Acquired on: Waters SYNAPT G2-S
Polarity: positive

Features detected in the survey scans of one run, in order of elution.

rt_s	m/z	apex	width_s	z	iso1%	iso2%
611	323.002	1.8e3	15	-	-	-
611	643.496	1.8e3	11	-	-	-
611	273.045	1.5e3	12	-	-	-
611	419.014	1.4e3	13	2	55	-
611	171.032	1.4e3	17	-	-	-
611	125.008	1.3e3	20	-	-	-
611	278.026	1.2e3	16	-	-	-
611	692.982	1.1e3	15	2	78	-
611	151.041	1.1e3	19	-	-	-
611	746.997	1.0e3	9	2	138	-
611	650.985	9.8e2	10	-	-	-
611	836.523	8.9e2	7	-	-	-
611	654.981	8.8e2	8	-	-	-
611	477.987	7.8e2	16	2	96	-
611	757.983	7.8e2	7	-	-	-
611	799.981	7.7e2	13	-	-	-
611	584.985	7.4e2	15	2	94	-
611	835.524	7.4e2	8	-	-	-
611	124.036	7.4e2	14	-	-	-
611	749.997	6.3e2	12	2	136	-
611	574.002	6.2e2	12	2	83	-
611	340.005	6.1e2	18	-	-	-
611	788.496	6.0e2	9	2	116	-
611	700.476	5.8e2	4	2	129	-
611	653.981	5.8e2	16	-	-	-
611	586.484	5.8e2	14	-	-	-
612	109.013	2.4e3	16	-	-	-
612	127.024	2.1e3	21	-	-	-
612	291.130	2.0e3	6	-	-	-
612	258.028	1.9e3	19	-	-	-
612	490.030	1.8e3	10	-	-	-
612	739.006	1.6e3	11	2	120	-
612	141.051	1.3e3	16	-	-	-
612	491.027	1.3e3	14	-	-	-
612	144.031	1.2e3	19	-	-	-
612	680.999	1.1e3	13	2	111	-
612	214.037	9.1e2	17	-	-	-
612	196.011	8.5e2	9	-	-	-
612	681.058	8.2e2	12	1	69	54
612	586.986	7.8e2	6	-	-	-
612	691.980	7.5e2	8	2	101	-
612	367.001	7.0e2	6	-	-	-
612	439.983	6.4e2	11	-	-	-
612	440.485	6.0e2	13	-	-	-
612	110.015	5.4e2	20	-	-	-
612	251.025	5.4e2	17	-	-	-
613	170.035	1.4e3	17	-	-	-
613	212.041	9.9e2	9	-	-	-
613	357.026	9.5e2	15	-	-	-
613	152.037	9.0e2	19	-	-	-
613	476.082	7.1e2	5	-	-	-
613	177.998	5.6e2	20	-	-	-
613	583.578	5.5e2	9	-	-	-
615	195.050	1.8e3	14	-	-	-
615	252.134	1.7e3	9	-	-	-
615	186.031	1.5e3	18	-	-	-
615	446.986	1.3e3	17	-	-	-
615	241.103	9.5e2	13	-	-	-
615	585.985	8.9e2	14	-	-	-
615	403.155	8.2e2	13	-	-	-
615	584.076	7.2e2	8	-	-	-
615	477.081	6.8e2	11	-	-	-
615	177.021	6.7e2	19	-	-	-
615	330.490	5.9e2	15	-	-	-
615	144.138	5.6e2	10	-	-	-
615	241.019	5.2e2	13	-	-	-
616	195.029	2.2e3	12	-	-	-
616	192.014	1.8e3	21	-	-	-
616	140.056	1.8e3	21	1	18	33
616	143.019	1.2e3	25	-	-	-
616	703.024	9.0e2	10	1	59	50
616	152.019	8.9e2	18	-	-	-
616	751.492	6.7e2	10	-	-	-
616	546.982	5.4e2	14	-	-	-
617	172.015	2.2e3	19	-	-	-
617	173.011	1.8e3	21	-	-	-
617	148.024	1.6e3	21	-	-	-
617	646.990	1.3e3	11	-	-	-
617	215.003	1.3e3	19	-	-	-
617	168.032	1.1e3	20	-	-	-
617	739.013	1.1e3	11	-	-	-
617	295.014	1.0e3	19	-	-	-
617	170.047	9.5e2	18	-	-	-
617	184.045	8.4e2	19	-	-	-
617	743.968	7.9e2	19	-	-	-
617	145.028	7.5e2	27	-	-	-
617	197.010	7.4e2	13	-	-	-
617	211.020	6.8e2	21	-	-	-
617	451.983	6.3e2	12	-	-	-
617	225.988	5.8e2	9	-	-	-
617	174.003	5.3e2	7	-	-	-
618	213.036	2.9e3	20	-	-	-
618	167.035	2.1e3	13	-	-	-
618	185.041	1.9e3	18	-	-	-
618	196.993	1.6e3	17	-	-	-
618	511.992	1.5e3	16	1	53	46
618	512.988	1.4e3	16	1	50	-
618	171.025	1.2e3	23	-	-	-
618	445.987	1.2e3	12	-	-	-
618	153.003	1.2e3	20	-	-	-
618	548.945	1.0e3	18	-	-	-
618	452.973	1.0e3	4	-	-	-
618	168.050	9.9e2	28	-	-	-
618	450.968	9.7e2	12	-	-	-
618	332.987	9.6e2	12	2	55	-
618	182.999	8.1e2	15	-	-	-
618	234.994	7.9e2	18	-	-	-
618	238.020	7.4e2	22	-	-	-
618	726.986	7.0e2	10	-	-	-
618	463.067	6.6e2	18	-	-	-
618	654.483	5.4e2	11	-	-	-
618	800.981	5.3e2	10	-	-	-
619	510.990	2.7e3	9	-	-	-
619	225.009	2.7e3	10	-	-	-
619	142.035	2.5e3	20	-	-	-
619	195.014	2.5e3	21	-	-	-
619	210.024	1.9e3	17	-	-	-
619	257.014	1.6e3	20	-	-	-
619	339.004	1.4e3	15	-	-	-
619	432.998	1.4e3	16	-	-	-
619	250.980	1.3e3	20	-	-	-
619	140.988	8.4e2	16	-	-	-
619	196.014	8.1e2	9	-	-	-
619	226.011	7.7e2	20	-	-	-
619	394.970	7.1e2	16	-	-	-
619	440.982	7.0e2	11	-	-	-
619	266.035	6.9e2	12	-	-	-
619	180.986	6.4e2	15	-	-	-
619	550.941	6.4e2	11	-	-	-
619	491.016	6.3e2	9	-	-	-
619	333.985	6.0e2	13	-	-	-
619	165.051	5.4e2	24	-	-	-
620	294.970	1.0e3	14	-	-	-
620	756.954	7.1e2	13	-	-	-
620	358.025	7.0e2	8	-	-	-
620	197.005	6.8e2	24	-	-	-
620	762.944	6.4e2	13	-	-	-
620	549.946	6.3e2	13	-	-	-
620	366.999	6.1e2	10	-	-	-
620	490.020	5.8e2	11	-	-	-
620	764.947	5.4e2	10	-	-	-
621	180.975	1.9e3	23	-	-	-
621	195.031	1.9e3	8	-	-	-
621	450.978	1.6e3	12	-	-	-
621	466.954	1.5e3	14	-	-	-
621	227.007	9.3e2	10	-	-	-
621	187.027	9.2e2	20	-	-	-
621	101.019	7.5e2	19	-	-	-
621	120.954	7.5e2	23	-	-	-
621	468.952	7.2e2	19	-	-	-
621	451.974	6.3e2	5	-	-	-
622	262.140	1.7e3	9	-	-	-
622	334.951	1.6e3	10	1	37	-
622	358.018	1.4e3	17	-	-	-
622	196.027	1.4e3	19	-	-	-
622	432.925	1.3e3	9	-	-	-
622	212.040	1.2e3	20	-	-	-
622	624.955	7.9e2	16	1	50	-
622	159.112	7.6e2	20	-	-	-
622	240.987	6.7e2	27	-	-	-
622	838.945	6.6e2	12	-	-	-
622	646.926	5.6e2	6	-	-	-
622	138.964	5.6e2	22	-	-	-
623	109.014	1.3e3	6	-	-	-
623	206.990	8.1e2	21	-	-	-
623	167.031	6.5e2	12	-	-	-
623	249.071	6.0e2	9	-	-	-
624	359.022	5.8e2	13	-	-	-
625	319.160	2.8e3	15	-	-	-
625	195.026	1.3e3	15	-	-	-
625	208.969	7.9e2	10	-	-	-
625	450.982	7.1e2	8	-	-	-
625	515.538	5.5e2	14	-	-	-
626	666.242	1.6e3	8	1	50	-
626	356.057	6.0e2	4	-	-	-
626	489.035	5.6e2	6	-	-	-
627	147.113	1.7e3	20	-	-	-
627	252.141	8.0e2	6	-	-	-
627	350.930	5.6e2	9	-	-	-
628	813.334	2.3e3	7	1	35	10
628	407.102	1.3e3	14	1	32	-
629	691.208	1.3e3	12	-	-	-
629	467.123	9.5e2	13	-	-	-
629	527.140	5.2e2	10	-	-	-
631	678.213	9.2e2	7	1	49	-
631	459.473	6.4e2	23	-	-	-
632	373.243	2.8e3	8	1	22	-
633	686.199	2.1e3	88	-	-	-
633	499.223	1.4e3	9	1	24	-
633	486.501	1.3e3	93	-	-	-
633	430.196	1.2e3	7	2	39	-
633	389.131	1.1e3	7	-	-	-
633	144.102	7.2e2	15	-	-	-
633	347.081	7.0e2	12	-	-	-
633	560.265	5.7e2	6	-	-	-
634	250.092	6.3e2	12	-	-	-
634	803.150	5.9e2	13	-	-	-
635	527.151	1.0e3	9	-	-	-
635	667.227	6.6e2	10	-	-	-
636	145.049	1.8e3	6	-	-	-
